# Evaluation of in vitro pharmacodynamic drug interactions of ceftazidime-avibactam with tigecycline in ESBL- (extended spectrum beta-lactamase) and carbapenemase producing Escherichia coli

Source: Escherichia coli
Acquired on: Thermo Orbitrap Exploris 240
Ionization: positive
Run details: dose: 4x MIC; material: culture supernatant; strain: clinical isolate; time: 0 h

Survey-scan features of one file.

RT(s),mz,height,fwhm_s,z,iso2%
268,714.4745,6.7e5,9,1,-
268,599.3391,6.3e5,17,-,-
269,299.1598,7.5e6,4,-,-
269,201.1233,5.9e6,12,1,-
269,173.1283,5.3e6,12,1,-
269,473.2966,4.3e6,19,1,-
269,527.3071,3.6e6,5,-,-
269,354.1997,3.1e6,29,-,-
269,392.2178,2.9e6,17,1,-
269,417.2165,2.4e6,15,1,-
269,287.1711,2.1e6,24,-,-
269,540.3380,2.0e6,5,-,-
269,530.3544,1.8e6,32,1,-
269,221.0919,1.6e6,14,-,-
269,270.1922,1.2e6,6,-,-
269,643.4015,1.1e6,6,-,-
269,433.2441,1.1e6,16,-,-
270,158.0963,1.9e6,9,1,-
271,663.4278,2.9e6,12,1,-
271,214.0862,2.5e6,7,-,-
271,685.4098,7.8e5,11,-,-
272,60.0443,7.7e5,12,-,-
272,297.1264,7.6e5,17,-,-
273,103.0541,1.2e6,7,-,-
274,626.3751,3.0e6,12,1,-
274,546.3493,2.4e6,39,-,-
274,479.2974,1.6e6,34,1,-
274,134.1174,9.1e5,11,-,-
275,264.1359,1.4e6,7,-,-
275,136.0756,1.4e6,9,-,-
275,130.0973,6.9e5,9,-,-
276,302.2071,2.0e6,17,-,-
277,589.3224,1.5e6,9,1,-
278,523.3121,4.1e6,13,1,-
278,264.1359,3.2e6,4,-,-
278,557.2963,2.3e6,13,1,-
278,136.0751,9.0e5,14,-,-
278,354.2131,6.5e5,8,-,-
279,311.1023,5.7e6,10,1,-
279,103.0541,3.0e6,6,-,-
279,187.1440,2.7e6,17,-,-
279,207.0875,1.5e6,18,-,-
279,666.3335,8.4e5,11,-,-
279,333.1207,6.7e5,14,-,-
279,554.3177,6.3e5,13,-,-
280,564.3386,1.5e6,17,1,-
280,104.0527,8.7e5,21,-,-
280,522.2553,8.5e5,10,-,-
280,102.0549,7.8e5,78,-,-
281,263.1986,1.3e6,6,-,-
281,166.1160,1.0e6,7,-,-
281,452.2501,8.2e5,19,-,-
281,263.1650,6.4e5,5,-,-
282,297.1719,1.3e6,4,-,-
282,236.0916,1.0e6,10,-,-
282,120.0777,9.9e5,5,-,-
282,263.1214,8.9e5,6,-,-
282,302.1326,7.9e5,17,-,-
283,103.0541,3.5e6,4,-,-
283,600.3232,1.5e6,18,-,-
283,542.3544,1.2e6,18,-,-
284,166.0813,4.4e6,9,-,-
284,370.1737,3.9e6,24,1,-
284,166.0796,2.1e6,8,-,-
284,523.2394,1.3e6,13,-,-
284,612.3052,1.1e6,29,-,-
284,166.0781,9.4e5,12,-,-
285,166.0906,4.3e6,13,-,-
285,263.1266,3.5e6,12,-,-
285,314.2072,2.8e6,31,-,-
285,263.1963,2.7e6,16,-,-
285,333.1441,1.6e6,8,-,-
285,595.2756,1.4e6,6,-,-
285,178.0862,1.4e6,14,-,-
285,458.3054,1.2e6,12,-,-
285,561.2912,1.0e6,10,-,-
285,121.0777,8.5e5,9,-,-
285,207.1127,7.2e5,11,-,-
285,166.0751,6.8e5,10,-,-
285,166.1429,6.2e5,10,-,-
286,131.0490,3.8e6,15,-,-
286,537.2550,3.2e6,17,1,-
286,288.1486,2.2e6,13,-,-
286,468.2813,9.4e5,14,-,-
286,355.2029,8.6e5,22,-,-
287,192.1018,6.8e6,18,1,-
287,149.0596,6.8e6,16,1,-
287,491.2860,6.2e6,14,1,-
287,264.1360,6.0e6,15,-,-
287,285.1208,3.6e6,12,-,-
287,126.1008,3.4e6,14,-,-
287,65.7851,2.5e6,16,-,-
287,190.0861,2.3e6,12,-,-
287,251.1365,1.4e6,11,-,-
287,65.7846,8.6e5,20,-,-
287,355.2336,8.4e5,12,-,-
287,269.1365,7.6e5,10,-,-
287,255.1701,6.9e5,13,-,-
288,70.0651,7.4e6,7,1,-
288,301.0947,4.4e6,12,1,-
